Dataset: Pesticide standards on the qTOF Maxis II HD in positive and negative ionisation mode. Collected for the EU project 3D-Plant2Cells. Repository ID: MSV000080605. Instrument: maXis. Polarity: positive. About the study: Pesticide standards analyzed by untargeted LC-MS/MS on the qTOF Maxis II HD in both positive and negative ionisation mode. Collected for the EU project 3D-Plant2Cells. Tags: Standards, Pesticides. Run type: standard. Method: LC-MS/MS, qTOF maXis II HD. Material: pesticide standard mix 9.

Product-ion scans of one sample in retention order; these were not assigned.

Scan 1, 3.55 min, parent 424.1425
424.1419:100 367.1206:1 233.0519:2 216.0448:3 215.0435:39

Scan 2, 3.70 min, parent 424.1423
424.1418:100 367.1217:1 233.0539:3 216.0463:3 215.0434:37

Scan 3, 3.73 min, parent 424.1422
424.1417:100 367.1187:1 233.0536:2 216.0453:3 215.0435:39

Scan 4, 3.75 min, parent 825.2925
426.1400:15 425.1447:15 424.1420:100 215.0433:20

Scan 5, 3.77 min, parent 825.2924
628.0970:3 426.1393:15 425.1464:13 425.0714:3 424.1416:100 381.8142:2 263.9010:6 248.9276:2 247.0590:3 236.9608:2 216.0472:3 215.0430:30 210.9253:3 115.9586:3

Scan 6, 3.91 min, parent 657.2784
331.1401:14 330.1458:14 329.1428:100 261.0797:5 218.0734:6 127.0124:13 126.0188:5 125.0153:85 106.0654:2

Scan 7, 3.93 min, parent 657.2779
331.1404:13 330.1457:15 329.1425:100 261.0793:5 218.0738:6 210.1050:2 127.0122:15 126.0184:5 125.0152:94

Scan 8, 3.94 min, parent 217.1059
217.1039:100 173.0874:5 173.0149:4 160.0800:4 140.9966:6 125.0589:27 125.0146:39 111.1168:5 110.1418:4 105.0426:5 97.0280:8

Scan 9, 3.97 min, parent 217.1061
217.1061:100 189.0967:3 170.0683:2 133.9288:2 130.9999:2 125.0601:8 125.0147:19 120.0143:3 99.0042:2

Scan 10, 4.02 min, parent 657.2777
331.1407:13 330.1461:14 329.1430:100 261.0803:5 218.0738:6 127.0123:11 126.0188:4 125.0154:73

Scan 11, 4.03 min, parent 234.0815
211.0665:25 207.0209:5 186.0456:12 177.0330:6 168.0345:29 167.9976:6 165.9947:13 150.0231:15 138.9840:7 132.0123:6 127.0128:39 126.0199:9 125.0151:100 89.0395:9

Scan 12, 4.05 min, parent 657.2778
331.1401:10 330.1456:11 329.1427:79 261.0796:6 218.0737:6 127.0125:14 126.0183:6 125.0153:100 106.0648:2

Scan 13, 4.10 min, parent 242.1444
242.1445:59 200.0954:33 187.0840:4 186.0815:100 158.0514:42 152.0930:5 144.0635:5 138.0780:9 116.0280:19 110.0484:11 91.0357:5 85.0476:4 74.0056:5 71.0595:4

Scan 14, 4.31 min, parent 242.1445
242.1440:100 200.0955:50 187.0825:10 186.0815:96 158.0503:98 144.0581:11 138.0780:8 116.0267:18 110.0482:4 102.0141:5 96.0542:8 91.0334:8 85.0513:13 74.0045:4

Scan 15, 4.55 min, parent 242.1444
242.1457:54 236.9505:3 200.0972:31 186.0815:100 158.0504:74 144.0600:5 138.0792:5 116.0271:12 110.0734:3 110.0471:12 96.0555:4 91.0302:4 85.0481:7 74.0063:3

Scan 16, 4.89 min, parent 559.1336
559.1352:100 495.4865:1 485.2031:1 483.5762:1 374.1151:1 346.7864:2 283.0298:1 242.8456:1 228.2449:1 184.8875:2 165.0247:1 134.9905:1 80.9483:1 73.0439:1

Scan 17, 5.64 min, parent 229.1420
229.1393:37 211.1284:4 187.0811:7 186.0799:4 173.0912:6 172.0909:100 157.0651:15 156.0552:4 154.0533:4 153.0502:3 148.0867:4 142.0436:4 116.0280:21 95.0591:3

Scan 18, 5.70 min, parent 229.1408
229.1396:43 211.1268:11 187.0854:7 186.0824:7 173.0949:6 172.0905:100 167.0665:5 157.0682:14 156.0606:3 148.0881:7 142.0423:6 116.0272:25 107.0601:5 74.0059:5

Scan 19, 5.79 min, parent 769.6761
769.6780:100 247.0123:14 232.9971:9 229.0017:31 217.0009:7 214.9872:19 213.0066:36 210.9911:10 198.9901:19 197.0123:36 196.9773:7 194.9964:17 180.9812:8 179.0017:12

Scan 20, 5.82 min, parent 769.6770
769.6778:100 247.0111:14 232.9971:10 231.0185:9 229.0022:33 217.0012:7 214.9868:16 213.0067:27 198.9923:14 197.0114:29 196.9755:8 194.9963:12 180.9809:9 179.0011:7

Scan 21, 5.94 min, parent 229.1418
229.1405:43 211.1292:4 187.0830:5 186.0806:7 173.0928:7 172.0901:100 157.0673:16 156.0641:3 153.0467:3 148.0868:4 142.0414:5 141.0497:3 116.0272:36 74.0052:3

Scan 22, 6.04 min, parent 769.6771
769.6773:100 247.0116:16 232.9971:12 231.0148:7 229.0018:35 216.9997:7 214.9870:14 213.0067:30 210.9918:8 198.9915:16 197.0130:34 194.9966:17 180.9817:7 179.0025:12

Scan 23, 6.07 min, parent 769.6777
769.6772:100 247.0126:17 232.9980:11 231.0162:8 229.0018:25 216.9996:7 214.9855:14 213.0069:34 210.9912:7 198.9904:16 197.0119:29 194.9959:16 180.9823:7 179.0016:12

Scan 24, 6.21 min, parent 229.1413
229.1408:62 211.1280:9 187.0834:11 186.0834:3 173.0925:8 172.0908:100 168.0765:3 167.0625:4 157.0680:19 156.0564:3 153.0516:3 116.0275:27 93.0555:5 74.0064:4

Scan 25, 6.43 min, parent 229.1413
229.1412:78 211.1271:30 187.0822:11 172.0913:100 167.0654:7 157.0673:9 156.0596:6 142.0431:8 121.9745:5 116.0287:32 108.0456:7 93.0594:4 89.0157:5 74.0092:6

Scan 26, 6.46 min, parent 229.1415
229.1414:89 212.1326:5 211.1266:21 187.0808:5 172.0910:100 168.0683:6 167.0631:15 157.0641:10 154.0577:7 148.0890:9 145.0721:5 142.0427:5 117.0265:5 116.0267:22

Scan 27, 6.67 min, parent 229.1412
229.1394:100 211.1271:29 189.1149:5 188.0797:8 187.0855:10 186.0824:6 173.0952:10 172.0906:92 167.0638:9 157.0674:16 153.0511:5 148.0864:7 142.0415:9 116.0285:31

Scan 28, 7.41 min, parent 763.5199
763.5134:19 135.0034:3 102.1273:4 102.0732:6 101.0710:100 101.0366:3 90.9768:2

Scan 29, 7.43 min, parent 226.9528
186.0823:68 184.1180:39 171.1037:51 170.1025:100 144.0612:33 143.0743:29 142.0718:74 119.9760:26 118.9678:28 116.9724:27 100.0502:96 96.0559:33 90.9758:40 86.0351:30
